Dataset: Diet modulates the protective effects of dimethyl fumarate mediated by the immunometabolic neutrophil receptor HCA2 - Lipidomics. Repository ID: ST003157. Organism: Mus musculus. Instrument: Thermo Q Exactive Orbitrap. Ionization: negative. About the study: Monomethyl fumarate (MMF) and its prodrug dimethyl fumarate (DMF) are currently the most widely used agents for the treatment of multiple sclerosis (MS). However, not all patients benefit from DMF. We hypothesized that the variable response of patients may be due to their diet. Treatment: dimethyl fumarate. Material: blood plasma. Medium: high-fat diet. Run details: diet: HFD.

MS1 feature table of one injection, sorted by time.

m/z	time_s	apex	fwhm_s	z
1088.5266	607	1.3e5	16	-
758.5344	607	9.8e4	16	-
702.5455	607	9.0e4	19	-
966.5628	607	8.3e4	23	-
1622.1726	611	6.2e5	23	1
952.5516	611	5.9e5	16	-
1626.1741	611	5.4e5	21	-
974.5721	611	4.8e5	17	1
1607.1852	611	3.4e5	13	-
858.5279	611	3.4e5	16	1
1596.1579	611	3.1e5	16	1
1694.1606	611	3.1e5	21	-
1600.1597	611	3.1e5	17	1
1020.5385	611	2.9e5	16	1
1532.1068	611	2.8e5	16	1
1679.1663	611	2.7e5	13	-
910.5764	611	2.5e5	33	-
1042.5604	611	2.3e5	13	1
1759.1651	611	2.3e5	23	-
1517.1163	611	2.3e5	13	-
1762.1483	611	2.0e5	19	-
783.5740	611	1.6e5	34	-
1632.1958	611	1.5e5	15	-
1743.1689	611	1.5e5	10	-
860.6033	611	1.3e5	13	-
958.5118	611	1.2e5	16	-
1701.1869	611	1.2e5	33	-
2489.7249	611	9.7e4	18	-
1110.5473	611	8.2e4	13	-
293.1759	615	4.2e5	21	-
1058.5561	615	3.7e5	13	1
964.5527	615	3.1e5	32	-
1000.5226	615	2.8e5	15	-
1717.1840	615	2.6e5	21	-
1068.5098	615	2.5e5	11	-
1732.1637	615	2.2e5	21	1
832.5518	615	2.1e5	14	1
1032.5403	615	2.0e5	26	-
1126.5435	615	1.8e5	11	-
962.5052	615	1.8e5	13	-
1784.1729	615	1.8e5	16	1
854.5074	615	1.7e5	25	-
898.6182	615	1.5e5	19	-
984.5258	615	1.5e5	16	-
1827.1531	615	1.1e5	17	-
1854.1446	615	9.3e4	17	-
1650.1777	618	4.2e5	23	1
1558.1176	618	2.2e5	37	-
809.5548	618	1.5e5	41	-
1024.5226	622	6.4e5	13	1
1082.5557	622	6.3e5	13	-
1672.1920	622	4.2e5	13	1
1677.1804	622	3.7e5	17	1
1662.1673	622	3.3e5	13	1
1745.1661	622	2.6e5	13	1
895.5811	622	2.6e5	13	-
1814.1528	622	1.3e5	18	-
922.6196	625	5.0e5	14	1
1748.1280	625	4.7e5	14	-
906.6209	625	4.6e5	28	-
844.5951	625	4.5e5	27	-
1721.1621	625	4.4e5	13	1
2447.7378	625	4.0e5	10	-
2515.7301	625	3.9e5	17	-
955.5544	625	3.8e5	10	-
822.5853	625	3.1e5	13	-
2445.7409	625	2.7e5	20	-
543.4424	625	1.6e5	14	-
2424.7259	625	9.8e4	27	-
1588.1502	628	5.3e5	17	1
792.5790	628	4.8e5	13	-
1774.1433	628	3.0e5	17	1
1656.1419	628	2.7e5	13	-
1577.1538	628	2.4e5	13	-
1750.1356	628	2.4e5	28	-
924.4897	628	1.7e5	13	-
1572.1559	628	1.4e5	20	1
1076.5340	628	1.2e5	24	-
1843.1341	628	1.1e5	30	-
1535.1758	632	6.4e5	13	-
1584.1198	632	5.6e5	17	-
892.5358	632	4.5e5	13	-
1548.1571	632	3.9e5	13	1
2365.6926	632	3.5e5	14	1
2441.7247	632	3.5e5	18	-
1574.1689	632	2.7e5	17	1
1598.1737	632	2.0e5	28	1
2348.7230	632	2.0e5	17	-
2436.7154	632	1.4e5	14	-
2297.7065	635	6.3e5	14	1
2397.7317	635	4.9e5	18	1
1586.1270	635	4.4e5	14	-
1603.1650	635	2.8e5	17	1
907.6273	635	2.8e5	47	-
2465.7245	635	2.7e5	17	1
2406.7099	635	1.8e5	14	-
745.5038	639	6.9e5	18	-
2461.6965	639	6.9e5	10	-
750.5447	639	6.0e5	14	-
853.6446	639	3.9e5	14	-
1578.1625	639	3.8e5	17	1
2408.7004	639	2.3e5	14	-
1646.1527	639	1.9e5	17	-
1562.1338	639	1.6e5	17	1
281.2483	639	1.4e5	14	-
2420.7367	642	3.0e5	23	1
871.5764	649	6.6e5	16	-
2499.7801	649	6.6e5	13	1
854.4349	649	5.7e5	16	-
1600.1315	649	5.4e5	13	-
820.5930	649	5.3e5	26	-
1572.0325	649	4.9e5	13	-
1604.1553	649	4.4e5	9	-
1610.1377	649	4.3e5	13	1
808.5515	649	3.5e5	16	-
937.6013	649	3.0e5	16	-
2619.6963	649	2.4e5	16	1
741.5897	649	2.3e5	13	-
2454.7758	649	2.2e5	36	-
2409.7130	649	1.9e5	26	-
1014.5342	652	7.0e5	16	1
1664.4186	652	6.6e5	13	-
2879.5498	652	6.5e5	13	-
275.0922	652	6.4e5	13	-
274.8692	652	5.4e5	13	3
1648.1895	652	5.3e5	13	1
896.6038	652	4.2e5	16	1
1657.1614	652	3.0e5	16	-
416.2982	652	3.0e5	13	-
984.5541	652	3.0e5	16	-
416.0473	652	2.9e5	13	2
2463.7275	652	2.6e5	44	1
303.2326	652	2.4e5	16	-
2487.7709	652	2.4e5	25	1
723.4985	652	2.1e5	16	-
2466.7530	652	1.9e5	16	-
274.8605	652	1.8e5	13	-
275.3143	652	1.7e5	13	-
275.0836	652	1.6e5	16	-
700.5284	655	5.3e5	13	-
1674.2031	655	4.4e5	12	1
1654.1607	655	4.3e5	16	1
1746.1882	655	2.4e5	16	1
282.5340	655	1.3e5	12	-
282.6455	655	8.9e4	12	-
936.5985	658	4.5e5	16	-
1454.8648	662	6.3e5	18	-
2519.7632	662	6.0e5	19	-
1663.2305	662	2.7e5	15	-
2585.7371	662	1.6e5	19	-
2493.7564	665	7.6e5	12	1
2562.7371	665	3.3e5	29	-
1699.1798	665	2.7e5	20	-
1639.2362	668	6.5e5	11	-
859.6154	668	6.1e5	30	-
2416.7830	668	4.2e5	14	-
830.4415	668	4.2e5	14	-
279.2325	668	3.9e5	17	-
2485.7683	668	1.9e5	30	-
266.8691	671	6.3e5	14	3
1606.1563	671	6.3e5	17	1
1660.2071	671	4.4e5	14	1
404.2982	671	3.5e5	14	-
1633.1843	671	3.3e5	19	1
404.0472	671	2.9e5	14	2
2376.7563	671	2.7e5	17	1
266.9720	671	2.6e5	14	-
2547.6894	671	2.6e5	19	1
2418.7645	671	1.8e5	17	1
266.8608	671	1.6e5	14	-
274.5340	671	1.4e5	17	-
581.5264	673	6.7e5	11	-
847.5825	673	5.8e5	29	1
872.6053	673	4.2e5	17	1
2391.7490	673	1.9e5	11	1
274.6456	673	1.2e5	17	-
283.2642	673	1.1e5	33	-
912.5924	676	5.6e5	29	-
1698.1845	676	2.1e5	17	-
2537.7351	679	6.0e5	20	1
792.5565	679	4.9e5	14	1
2615.6913	679	1.4e5	12	1
2406.7023	682	6.9e5	8	-
2474.6996	682	3.6e5	8	1
912.4736	682	3.5e5	11	1
2408.7161	682	3.1e5	12	-
1830.1029	682	2.8e5	26	1
1131.7258	682	2.1e5	11	-
1604.1817	682	2.0e5	8	-
1649.1658	682	1.8e5	11	-
1701.1630	682	1.3e5	18	-
2686.6777	682	6.9e4	11	-
1820.1456	684	6.8e5	18	1
902.5169	684	5.3e5	15	1
1688.0936	684	4.8e5	11	1
2605.7257	684	2.6e5	11	1
1757.0907	684	2.3e5	12	-
2674.7117	684	1.9e5	15	-
1676.1499	684	1.6e5	15	-
2563.7422	684	1.5e5	15	-
